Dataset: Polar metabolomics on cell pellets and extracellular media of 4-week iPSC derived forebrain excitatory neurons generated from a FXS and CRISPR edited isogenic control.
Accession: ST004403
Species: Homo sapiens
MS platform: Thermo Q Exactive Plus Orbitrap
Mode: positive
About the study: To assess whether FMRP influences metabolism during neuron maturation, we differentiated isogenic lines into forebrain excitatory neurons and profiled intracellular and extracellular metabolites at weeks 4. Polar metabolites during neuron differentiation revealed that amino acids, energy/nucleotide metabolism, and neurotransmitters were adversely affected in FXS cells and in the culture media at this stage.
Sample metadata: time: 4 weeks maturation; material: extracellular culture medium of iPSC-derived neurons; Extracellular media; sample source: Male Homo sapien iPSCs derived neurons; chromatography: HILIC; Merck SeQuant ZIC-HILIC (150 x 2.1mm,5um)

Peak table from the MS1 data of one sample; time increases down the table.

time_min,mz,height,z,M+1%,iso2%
14.14,297.242,4.3e4,-,-,-
14.14,274.994,3.9e4,-,-,-
14.17,209.190,5.6e4,-,-,-
14.17,88.073,5.1e4,-,-,-
14.17,159.100,5.0e4,-,-,-
14.17,197.129,4.8e4,-,-,-
14.17,388.181,4.4e4,-,-,-
14.17,178.086,4.3e4,-,-,-
14.17,241.180,3.9e4,-,-,-
14.17,204.923,3.9e4,-,-,-
14.19,140.038,7.0e4,-,-,-
14.19,191.180,5.8e4,-,-,-
14.19,280.169,5.4e4,-,-,-
14.19,212.085,5.4e4,-,-,-
14.19,140.021,4.8e4,-,-,-
14.19,281.164,4.7e4,-,-,-
14.19,122.060,4.4e4,-,-,-
14.19,132.150,4.3e4,-,-,-
14.19,123.117,3.9e4,-,-,-
14.22,105.034,5.8e4,-,-,-
14.22,143.118,5.1e4,-,-,-
14.22,180.138,4.8e4,-,-,-
14.22,117.091,4.7e4,-,-,-
14.22,170.081,4.6e4,-,-,-
14.22,222.149,3.4e4,-,-,-
14.22,214.217,3.3e4,-,-,-
14.24,159.077,5.4e4,-,-,-
14.24,170.092,4.6e4,-,-,-
14.24,238.180,4.6e4,-,-,-
14.24,195.088,4.3e4,-,-,-
14.27,258.243,4.4e4,-,-,-
14.27,142.142,3.8e4,-,-,-
14.27,378.901,3.5e4,-,-,-
14.27,358.233,3.5e4,-,-,-
14.29,214.099,5.9e4,-,-,-
14.31,74.095,8.0e4,-,-,-
14.31,146.092,5.7e4,-,-,-
14.31,326.280,5.5e4,-,-,-
14.34,313.176,6.0e4,-,-,-
14.34,90.111,4.6e4,-,-,-
14.34,212.087,4.5e4,-,-,-
14.34,211.097,4.0e4,-,-,-
14.34,206.190,3.6e4,-,-,-
14.34,161.092,3.5e4,-,-,-
14.34,141.091,3.2e4,-,-,-
14.36,116.127,1.5e5,-,-,-
14.36,234.149,4.3e4,-,-,-
14.39,260.072,6.3e4,-,-,-
14.39,88.079,4.8e4,-,-,-
14.39,164.921,4.6e4,-,-,-
14.39,389.345,4.6e4,-,-,-
14.39,106.053,4.3e4,-,-,-
14.39,198.128,4.3e4,-,-,-
14.39,122.060,4.2e4,-,-,-
14.39,192.102,3.8e4,-,-,-
14.41,135.117,4.7e4,-,-,-
14.41,172.146,4.5e4,-,-,-
14.41,142.098,4.3e4,-,-,-
14.41,84.064,4.0e4,-,-,-
14.41,122.970,3.8e4,-,-,-
14.44,187.945,4.2e4,-,-,-
14.46,145.170,4.2e4,-,-,-
14.48,241.180,4.7e4,-,-,-
14.48,193.122,4.4e4,-,-,-
14.48,174.149,3.1e4,-,-,-
14.51,212.212,7.2e4,-,-,-
14.51,218.984,5.5e4,-,-,-
14.51,167.154,5.3e4,-,-,-
14.51,301.147,4.5e4,-,-,-
14.51,388.181,3.9e4,-,-,-
14.51,180.138,3.6e4,-,-,-
14.51,183.113,3.2e4,-,-,-
14.53,149.096,4.5e4,-,-,-
14.53,185.129,4.1e4,-,-,-
14.53,222.149,3.8e4,-,-,-
14.53,136.112,3.3e4,-,-,-
14.53,253.216,3.0e4,-,-,-
14.56,202.918,6.7e4,-,-,-
14.56,88.073,4.2e4,-,-,-
14.56,115.076,4.0e4,-,-,-
14.56,171.138,3.1e4,-,-,-
14.58,141.091,3.9e4,-,-,-
14.58,157.989,3.8e4,-,-,-
14.58,230.175,3.7e4,-,-,-
14.60,212.033,4.8e4,-,-,-
14.60,196.126,3.1e4,-,-,-
14.63,219.989,4.7e4,-,-,-
14.63,214.217,3.1e4,-,-,-
14.63,112.062,3.1e4,-,-,-
14.65,140.959,4.2e4,-,-,-
14.65,146.926,4.1e4,-,-,-
14.68,266.080,4.9e4,-,-,-
14.68,126.103,4.7e4,-,-,-
14.68,107.086,4.0e4,-,-,-
14.68,290.884,3.5e4,-,-,-
14.68,227.164,3.3e4,-,-,-
14.70,96.958,6.0e4,-,-,-
14.70,218.896,4.6e4,-,-,-
14.70,140.021,3.8e4,-,-,-
14.70,373.322,3.5e4,-,-,-
